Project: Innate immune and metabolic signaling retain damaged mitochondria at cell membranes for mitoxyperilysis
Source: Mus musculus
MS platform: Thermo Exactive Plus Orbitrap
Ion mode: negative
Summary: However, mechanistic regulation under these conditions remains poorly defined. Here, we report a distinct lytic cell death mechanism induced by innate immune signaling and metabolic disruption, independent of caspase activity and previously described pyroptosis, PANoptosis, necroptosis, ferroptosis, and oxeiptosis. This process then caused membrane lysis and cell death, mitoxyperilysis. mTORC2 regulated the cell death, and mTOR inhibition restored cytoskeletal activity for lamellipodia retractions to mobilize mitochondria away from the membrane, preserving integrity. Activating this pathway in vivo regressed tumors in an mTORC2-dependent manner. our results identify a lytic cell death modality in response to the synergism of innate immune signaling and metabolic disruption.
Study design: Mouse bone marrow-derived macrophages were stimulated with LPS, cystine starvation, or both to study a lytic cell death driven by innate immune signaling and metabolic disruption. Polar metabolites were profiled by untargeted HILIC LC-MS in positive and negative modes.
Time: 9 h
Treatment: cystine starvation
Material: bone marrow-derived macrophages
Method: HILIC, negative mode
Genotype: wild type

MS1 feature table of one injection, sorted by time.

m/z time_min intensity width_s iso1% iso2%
577.550 15.49 9.9e4 16 - -
315.982 15.49 8.3e4 11 - -
381.126 15.53 9.9e5 7 - -
463.128 15.53 5.6e5 9 - -
433.118 15.53 4.4e5 11 - -
538.042 15.53 4.0e5 13 - -
783.030 15.53 3.9e5 16 - -
127.997 15.53 3.3e5 20 - -
702.029 15.53 3.2e5 18 - -
265.989 15.53 2.9e5 9 - -
115.040 15.53 2.8e5 18 - -
395.985 15.53 2.6e5 9 - -
294.029 15.53 2.5e5 13 - -
540.038 15.53 2.0e5 11 - -
390.001 15.53 1.7e5 16 - -
620.047 15.53 1.6e5 18 - -
65.084 15.53 1.2e5 27 - -
838.550 15.53 9.0e4 9 - -
171.103 15.53 7.9e4 45 - -
121.729 15.53 6.7e4 9 - -
612.065 15.57 1.1e6 20 - -
502.042 15.57 1.1e6 11 7 29
420.040 15.57 9.8e5 11 - -
221.093 15.57 9.5e5 9 - -
176.027 15.57 9.0e5 11 - -
338.036 15.57 8.9e5 11 - -
666.050 15.57 8.3e5 11 - -
584.046 15.57 7.8e5 11 - -
290.033 15.57 6.8e5 13 - -
748.053 15.57 6.4e5 7 - -
292.033 15.57 5.8e5 16 - -
303.096 15.57 5.2e5 20 - -
238.025 15.57 4.1e5 18 - -
830.058 15.57 3.1e5 7 - -
536.042 15.57 3.1e5 11 - -
256.033 15.57 2.8e5 9 - -
340.034 15.57 2.7e5 9 - -
374.037 15.57 2.6e5 9 - -
581.258 15.57 2.3e5 11 - -
447.134 15.57 2.1e5 13 - -
